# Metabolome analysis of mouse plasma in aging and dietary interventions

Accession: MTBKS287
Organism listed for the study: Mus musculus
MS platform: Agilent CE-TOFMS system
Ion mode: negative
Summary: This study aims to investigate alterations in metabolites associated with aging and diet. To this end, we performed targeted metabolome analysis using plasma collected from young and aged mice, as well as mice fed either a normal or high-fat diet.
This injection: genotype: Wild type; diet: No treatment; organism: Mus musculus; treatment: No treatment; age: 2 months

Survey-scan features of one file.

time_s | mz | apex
1132 | 58.597 | 3.5e3
1132 | 60.763 | 3.0e3
1132 | 89.024 | 1.4e3
1132 | 60.188 | 6.7e3
1132 | 120.816 | 2.6e3
1132 | 94.991 | 2.0e3
1133 | 120.996 | 2.3e3
1133 | 66.001 | 1.3e3
1134 | 92.441 | 2.4e3
1135 | 60.831 | 2.8e3
1135 | 121.303 | 2.0e3
1135 | 61.632 | 1.6e3
1135 | 180.087 | 1.4e3
1136 | 94.016 | 4.7e3
1136 | 134.043 | 2.9e3
1136 | 61.413 | 1.9e3
1136 | 118.628 | 1.8e3
1136 | 106.021 | 1.7e3
1136 | 344.982 | 1.5e3
1136 | 121.765 | 1.4e3
1136 | 120.651 | 3.3e3
1137 | 134.047 | 2.5e3
1137 | 123.993 | 1.7e3
1137 | 118.856 | 1.6e3
1137 | 344.976 | 1.5e3
1137 | 121.701 | 1.5e3
1137 | 77.022 | 1.4e3
1138 | 121.829 | 1.5e3
1138 | 61.509 | 1.8e3
1138 | 152.058 | 1.5e3
1139 | 120.510 | 3.8e3
1139 | 120.881 | 2.5e3
1139 | 106.024 | 1.8e3
1140 | 121.598 | 1.6e3
1140 | 123.989 | 1.6e3
1140 | 62.117 | 1.3e3
1140 | 120.446 | 4.4e3
1140 | 60.735 | 3.0e3
1140 | 61.810 | 1.5e3
1141 | 92.324 | 3.5e3
1142 | 61.358 | 2.1e3
1142 | 118.501 | 1.8e3
1142 | 89.027 | 1.3e3
1142 | 92.363 | 3.0e3
1143 | 60.835 | 2.6e3
1143 | 121.355 | 1.9e3
1144 | 60.930 | 2.6e3
1144 | 118.970 | 1.7e3
1144 | 58.856 | 4.0e3
1144 | 61.399 | 2.0e3
1145 | 121.637 | 1.6e3
1146 | 144.995 | 2.3e3
1146 | 61.600 | 1.6e3
1146 | 121.791 | 1.4e3
1146 | 61.353 | 2.1e3
1146 | 682.022 | 1.5e3
1147 | 236.074 | 1.5e3
1148 | 121.611 | 1.6e3
1148 | 150.047 | 1.6e3
1148 | 60.418 | 4.7e3
1148 | 178.072 | 1.3e3
1149 | 118.298 | 2.1e3
1150 | 60.211 | 6.2e3
1150 | 94.015 | 4.6e3
1150 | 144.990 | 2.5e3
1151 | 58.668 | 3.8e3
1151 | 118.799 | 1.7e3
1152 | 60.826 | 3.0e3
1152 | 118.964 | 1.7e3
1152 | 92.648 | 1.5e3
1152 | 61.846 | 1.4e3
1152 | 58.704 | 4.3e3
1152 | 152.059 | 1.5e3
1153 | 60.744 | 3.0e3
1153 | 274.105 | 1.4e3
1153 | 62.167 | 1.3e3
1154 | 58.633 | 3.6e3
1154 | 60.944 | 2.5e3
1154 | 60.184 | 6.7e3
1154 | 92.514 | 2.1e3
1155 | 121.444 | 1.9e3
1156 | 120.868 | 2.6e3
1156 | 118.830 | 1.5e3
1156 | 286.059 | 1.3e3
1156 | 62.286 | 1.3e3
1156 | 92.335 | 3.1e3
1156 | 194.988 | 3.1e3
1156 | 73.030 | 1.4e3
1156 | 66.000 | 1.3e3
1157 | 118.450 | 2.0e3
1157 | 121.470 | 1.8e3
1158 | 150.047 | 1.4e3
1158 | 94.018 | 4.0e3
1160 | 120.727 | 3.0e3
1160 | 123.993 | 1.6e3
1160 | 92.615 | 1.5e3
1161 | 60.274 | 5.6e3
1161 | 294.987 | 2.1e3
1162 | 121.425 | 1.9e3
1162 | 121.232 | 2.4e3
